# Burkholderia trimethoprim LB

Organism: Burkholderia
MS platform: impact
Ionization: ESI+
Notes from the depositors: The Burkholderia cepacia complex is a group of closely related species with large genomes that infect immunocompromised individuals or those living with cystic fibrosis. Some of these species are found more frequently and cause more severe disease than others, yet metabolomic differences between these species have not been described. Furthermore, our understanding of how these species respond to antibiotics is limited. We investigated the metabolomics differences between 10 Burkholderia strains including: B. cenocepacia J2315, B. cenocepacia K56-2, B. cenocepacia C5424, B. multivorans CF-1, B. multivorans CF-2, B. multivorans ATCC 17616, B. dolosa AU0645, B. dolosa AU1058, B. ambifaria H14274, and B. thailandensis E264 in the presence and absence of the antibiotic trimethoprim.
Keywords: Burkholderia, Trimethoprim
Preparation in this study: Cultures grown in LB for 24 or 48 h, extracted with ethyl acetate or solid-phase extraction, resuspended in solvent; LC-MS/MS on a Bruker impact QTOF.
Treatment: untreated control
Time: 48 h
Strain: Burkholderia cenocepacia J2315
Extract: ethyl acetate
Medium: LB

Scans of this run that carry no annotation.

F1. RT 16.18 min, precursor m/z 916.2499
Peak	MZ	Abundance
1	378.2890	1000
2	378.7903	456
3	379.2920	110
4	379.7933	25
5	557.4421	426
6	557.9442	314
7	558.4449	123
8	558.9482	37
9	736.5958	38
10	737.0970	30

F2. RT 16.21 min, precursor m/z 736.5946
Peak	MZ	Abundance
1	245.1581	53
2	378.2892	483
3	378.7905	235
4	379.2921	71
5	381.2971	1000
6	382.3008	165
7	557.4420	236
8	557.9436	169
9	558.4451	70
10	558.9445	22

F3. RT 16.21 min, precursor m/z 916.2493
Peak	MZ	Abundance
1	378.2891	1000
2	378.7909	481
3	379.2921	115
4	379.7924	32
5	557.4422	465
6	557.9438	325
7	558.4462	126
8	558.9460	36
9	736.5953	40
10	737.0989	33

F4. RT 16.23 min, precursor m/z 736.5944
Peak	MZ	Abundance
1	245.1586	58
2	378.2892	480
3	378.7912	227
4	379.2928	65
5	381.2974	1000
6	382.3006	168
7	557.4424	224
8	557.9442	156
9	558.4456	62

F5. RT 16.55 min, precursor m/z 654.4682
Peak	MZ	Abundance
1	126.0307	46
2	226.0688	74
3	244.0787	1000
4	245.0825	75
5	654.4694	515

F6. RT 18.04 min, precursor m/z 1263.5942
Peak	MZ	Abundance
1	639.5286	41
2	643.2922	1000
3	644.2949	344
4	645.2953	64
5	1263.5950	549

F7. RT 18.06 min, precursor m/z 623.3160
Peak	MZ	Abundance
1	215.1431	169
2	223.0514	1000
3	241.0619	158
4	271.2054	183
5	279.1142	503
6	335.1772	169
7	453.1228	155
8	509.1855	183
9	565.2465	268
10	621.3102	690

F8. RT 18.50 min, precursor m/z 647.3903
Peak	MZ	Abundance
1	95.0841	36
2	507.4395	193
3	508.4439	57
4	647.3901	1000

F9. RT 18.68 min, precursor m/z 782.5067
Peak	MZ	Abundance
1	217.1590	134
2	218.1619	28
3	219.1745	1000
4	220.1781	143
5	260.1646	294
6	261.1680	45
7	303.1700	100
8	346.1773	127
9	564.3444	34
10	782.5101	158

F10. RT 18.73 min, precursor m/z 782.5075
Peak	MZ	Abundance
1	203.1430	20
2	217.1588	107
3	219.1747	1000
4	220.1783	155
5	260.1649	316
6	261.1678	51
7	303.1713	110
8	346.1768	115

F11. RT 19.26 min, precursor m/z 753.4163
Peak	MZ	Abundance
1	119.0856	24
2	753.4188	1000

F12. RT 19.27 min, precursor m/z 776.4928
Peak	MZ	Abundance
1	91.0537	33
2	111.0437	62
3	119.0851	1000
4	120.0885	79
5	129.0544	47
6	133.0644	74
7	135.0802	27
8	731.4351	63
9	732.4381	34
10	776.4924	199

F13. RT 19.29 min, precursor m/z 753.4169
Peak	MZ	Abundance
1	119.0852	18
2	167.9788	15
3	315.1920	16
4	413.2747	24
5	577.2956	38
6	619.3449	36
7	753.4193	1000

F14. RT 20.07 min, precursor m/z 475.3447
Peak	MZ	Abundance
1	136.9537	227
2	150.9691	269
3	166.9641	193
4	193.0163	1000
5	209.0119	185
6	211.0271	147
7	249.0797	392
8	265.0734	161
9	267.0900	210
10	475.3445	798

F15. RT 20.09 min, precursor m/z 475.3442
Peak	MZ	Abundance
1	136.9537	163
2	150.9694	249
3	166.9643	147
4	193.0165	1000
5	194.0174	196
6	209.0114	212
7	211.0274	160
8	249.0793	395
9	267.0901	160
10	475.3443	728

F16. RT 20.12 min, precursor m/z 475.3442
Peak	MZ	Abundance
1	136.9538	183
2	150.9696	212
3	193.0168	909
4	194.0173	157
5	209.0117	170
6	211.0269	140
7	249.0791	309
8	267.0893	190
9	305.1416	137
10	475.3450	1000

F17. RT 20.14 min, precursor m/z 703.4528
Peak	MZ	Abundance
1	565.4802	33
2	703.4532	1000

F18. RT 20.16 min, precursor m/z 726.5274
Peak	MZ	Abundance
1	91.0537	32
2	111.0436	49
3	119.0850	1000
4	120.0885	88
5	129.0540	70
6	133.0649	30
7	135.0798	70
8	681.4704	86
9	682.4749	49
10	726.5277	261

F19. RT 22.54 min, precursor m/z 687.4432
Peak	MZ	Abundance
1	95.0857	35
2	120.9656	38
3	164.0074	43
4	685.4333	1000
5	687.4421	173

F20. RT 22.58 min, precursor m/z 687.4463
Peak	MZ	Abundance
1	115.0864	43
2	120.9649	73
3	164.0083	91
4	549.4863	121
5	685.4351	1000
6	687.4423	143

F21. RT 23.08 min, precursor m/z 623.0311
Peak	MZ	Abundance
1	393.9698	541
2	415.9733	234
3	477.9933	405
4	540.0074	728
5	623.0303	1000

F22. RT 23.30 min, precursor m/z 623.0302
Peak	MZ	Abundance
1	331.9551	243
2	393.9706	411
3	475.9930	328
4	477.9904	378
5	540.0061	862
6	558.0135	381
7	623.0306	1000
